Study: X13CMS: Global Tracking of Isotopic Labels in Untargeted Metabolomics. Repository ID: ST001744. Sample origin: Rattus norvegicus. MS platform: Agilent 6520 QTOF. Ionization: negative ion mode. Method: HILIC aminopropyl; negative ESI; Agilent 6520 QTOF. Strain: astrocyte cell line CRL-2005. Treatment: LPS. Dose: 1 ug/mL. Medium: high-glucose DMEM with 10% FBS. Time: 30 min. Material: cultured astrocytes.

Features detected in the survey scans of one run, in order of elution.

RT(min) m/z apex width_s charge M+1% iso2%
9.49 273.067 2.5e3 6 - - -
9.49 327.147 2.2e3 19 - - -
9.51 171.027 3.4e3 59 - - -
9.51 162.999 3.3e3 20 - - -
9.51 142.019 2.9e3 54 - - -
9.52 356.170 2.3e3 19 - - -
9.54 99.006 4.4e3 66 - - -
9.62 461.185 2.3e3 33 - - -
9.65 61.020 3.6e3 88 - - -
9.65 286.101 3.3e3 72 - - -
9.65 390.117 3.1e3 14 - - -
9.68 351.078 2.8e3 10 - - -
9.69 515.153 5.4e3 44 - - -
9.69 234.082 3.0e3 25 - - -
9.69 269.243 2.2e3 29 - - -
9.71 411.094 6.7e3 32 - - -
9.71 194.987 2.9e3 59 - - -
9.74 417.076 2.4e3 36 - - -
9.76 449.131 4.6e3 47 - - -
9.76 419.120 3.3e3 35 - - -
9.76 256.113 2.2e3 33 - - -
9.77 491.159 3.2e3 41 - - -
9.77 351.073 2.4e3 8 - - -
9.79 401.112 7.9e3 38 - - -
9.79 663.191 3.6e3 16 1 42 -
9.80 390.122 3.7e3 8 - - -
9.80 663.188 3.7e3 32 - - -
9.82 659.189 4.2e3 33 1 47 -
9.82 144.993 2.2e3 26 - - -
9.85 402.114 2.3e3 30 - - -
9.88 510.151 6.2e3 49 - - -
9.88 641.205 3.6e3 31 - - -
9.90 421.105 3.0e3 25 - - -
9.91 98.024 3.1e3 37 - - -
9.91 967.306 2.8e3 21 1 64 -
9.94 230.136 4.3e3 44 - - -
9.96 317.145 8.4e3 68 - - -
9.96 618.227 2.6e3 24 - - -
9.96 269.245 2.3e3 29 - - -
9.97 517.161 2.7e3 25 - - -
9.97 382.091 2.4e3 22 - - -
9.99 233.090 7.4e3 50 - - -
9.99 241.214 2.7e3 49 - - -
9.99 511.154 2.4e3 36 - - -
10.02 268.056 4.0e3 34 - - -
10.02 546.179 2.8e3 26 - - -
10.04 328.076 4.4e3 73 - - -
10.04 696.212 3.9e3 31 - - -
10.04 459.148 2.4e3 23 - - -
10.08 824.266 4.5e3 26 1 52 -
10.08 493.189 4.2e3 37 - - -
10.08 885.539 3.2e3 64 - - -
10.12 520.175 5.3e3 46 - - -
10.13 516.151 8.2e3 38 - - -
10.13 348.106 4.0e3 81 - - -
10.16 533.194 2.8e3 31 - - -
10.16 521.175 2.7e3 31 - - -
10.18 306.093 7.9e3 72 - - -
10.21 276.083 7.3e3 74 - - -
10.21 279.079 6.8e3 44 - - -
10.21 682.231 4.0e3 25 - - -
10.21 697.207 2.8e3 23 - - -
10.22 682.227 3.7e3 18 - - -
10.24 703.209 3.8e3 25 - - -
10.27 499.288 5.5e3 44 - - -
10.27 370.104 5.5e3 51 - - -
10.30 681.226 9.5e3 36 - - -
10.32 861.539 3.0e3 44 - - -
10.33 91.054 3.7e3 38 - - -
10.37 553.173 6.7e3 54 - - -
10.40 554.169 5.1e3 41 - - -
10.41 103.054 1.0e4 49 - - -
10.43 725.247 4.9e3 31 - - -
10.47 445.133 6.4e3 55 - - -
10.47 262.053 5.5e3 65 - - -
10.47 171.135 4.5e3 40 - - -
10.51 338.034 4.4e3 55 - - -
10.51 268.056 4.1e3 15 - - -
10.54 387.036 4.2e3 33 - - -
10.54 861.540 3.2e3 48 - - -
10.54 120.037 3.1e3 41 - - -
10.57 389.034 4.9e3 31 - - -
10.57 248.060 4.4e3 15 - - -
10.57 394.130 3.6e3 32 - - -
10.57 434.133 2.9e3 21 - - -
10.58 391.131 7.4e3 56 - - -
10.58 229.143 7.2e3 8 - - -
10.58 740.231 3.4e3 21 - - -
10.63 330.179 6.6e3 7 - - -
10.63 578.180 5.7e3 45 - - -
10.63 146.079 2.8e3 26 - - -
10.65 261.982 4.9e3 45 - - -
10.65 558.116 4.4e3 39 - - -
10.65 457.095 3.6e3 38 - - -
10.68 91.055 2.6e3 10 - - -
10.72 85.029 2.4e3 18 - - -
10.76 259.071 5.0e3 34 - - -
10.76 490.187 3.1e3 29 - - -
10.76 267.976 2.6e3 13 - - -
10.76 266.996 2.5e3 12 - - -
10.79 248.058 4.6e3 31 - - -
10.79 265.978 2.9e3 15 - - -
10.79 269.243 2.7e3 22 - - -
10.80 373.059 4.8e3 41 - - -
10.80 241.215 2.7e3 26 - - -
10.82 259.985 5.2e3 47 - - -
10.82 362.102 4.8e3 99 - - -
10.82 209.068 2.2e3 10 - - -
10.83 281.147 5.8e3 55 - - -
10.83 476.173 5.1e3 74 - - -
10.83 282.039 4.7e3 75 - - -
10.83 265.001 2.3e3 13 - - -
10.85 142.916 3.6e3 32 - - -
10.87 268.056 4.6e3 51 - - -
10.87 140.918 3.8e3 28 - - -
10.87 99.007 2.4e3 22 - - -
10.93 225.074 2.8e3 22 - - -
10.94 393.035 3.5e3 42 - - -
10.96 261.121 3.3e3 15 - - -
10.97 290.990 4.9e3 40 - - -
10.97 292.987 4.8e3 43 - - -
10.97 311.153 3.3e3 16 - - -
10.99 269.144 5.0e3 54 - - -
10.99 177.041 2.4e3 12 - - -
11.01 253.215 2.8e3 32 - - -
11.02 262.050 3.2e3 9 - - -
11.04 330.189 9.0e3 46 - - -
11.04 331.185 3.3e3 38 - - -
11.05 319.107 3.1e3 34 - - -
11.07 258.079 9.3e3 36 - - -
11.07 227.199 4.4e3 459 - - -
11.12 259.072 3.3e3 7 - - -
11.12 269.240 2.7e3 7 - - -
11.13 199.077 2.5e3 21 - - -
11.15 248.059 3.6e3 36 - - -
11.15 225.074 2.5e3 10 - - -
11.15 75.009 2.4e3 8 - - -
11.16 229.151 7.2e3 65 - - -
11.18 213.060 6.4e3 67 - - -
11.18 241.215 2.5e3 11 - - -
11.21 343.143 4.8e3 55 - - -
11.21 442.188 3.1e3 44 - - -
11.22 233.148 1.0e4 52 - - -
11.22 210.073 6.2e3 52 - - -
11.22 194.986 2.7e3 30 - - -
11.24 302.152 5.7e3 64 - - -
11.24 311.097 5.5e3 70 - - -
11.24 298.137 4.9e3 65 - - -
11.24 394.180 3.2e3 6 - - -
11.24 262.050 2.9e3 7 - - -
11.26 214.055 4.4e3 68 - - -
11.26 228.083 3.0e3 47 - - -
11.27 256.133 6.6e3 48 - - -
11.27 153.015 3.4e3 70 - - -
11.27 99.006 2.6e3 8 - - -
11.29 234.043 6.8e3 44 - - -
11.29 318.116 5.6e3 51 - - -
11.29 115.073 4.9e3 57 - - -
11.29 295.129 4.6e3 39 - - -
11.30 311.151 2.7e3 18 - - -
11.32 208.070 5.6e3 318 - - -
11.32 337.131 2.7e3 14 - - -
11.34 225.075 3.0e3 14 - - -
11.35 428.174 4.8e3 46 - - -
11.35 220.059 3.0e3 37 - - -
11.35 167.066 2.5e3 11 - - -
11.37 314.102 3.1e3 39 - - -
11.38 247.061 3.5e3 13 - - -
11.40 350.142 4.0e3 7 - - -
11.40 209.067 2.5e3 179 - - -
11.44 233.046 3.3e3 6 - - -
11.46 157.121 7.0e3 57 - - -
11.49 281.246 7.0e3 465 - - -
11.49 350.149 3.8e3 10 - - -
11.49 394.187 3.3e3 11 - - -
11.51 274.059 4.4e3 176 - - -
11.51 269.244 2.8e3 116 - - -
11.54 247.056 2.7e3 7 - - -
11.55 288.096 2.5e3 4 - - -
11.57 253.214 2.8e3 172 - - -
11.57 85.029 2.6e3 53 - - -
11.62 185.075 9.2e3 357 - - -
11.62 350.145 3.1e3 21 - - -
11.63 232.042 2.8e3 7 - - -
11.63 233.043 2.7e3 13 - - -
11.66 252.028 3.3e3 26 - - -
11.66 141.980 2.3e3 29 - - -
11.68 381.102 2.4e3 23 - - -
11.71 216.035 3.0e3 62 - - -
11.73 247.055 2.6e3 4 - - -
11.74 290.065 4.1e3 22 - - -
11.74 167.064 3.2e3 21 - - -
11.74 327.104 3.1e3 16 - - -
11.74 426.163 2.3e3 12 - - -
11.76 425.041 2.5e3 24 - - -
11.77 311.157 2.4e3 21 - - -
11.79 288.101 3.9e3 31 - - -
11.79 401.096 2.8e3 8 - - -
11.79 312.044 2.6e3 20 - - -
11.82 332.083 2.5e3 16 - - -
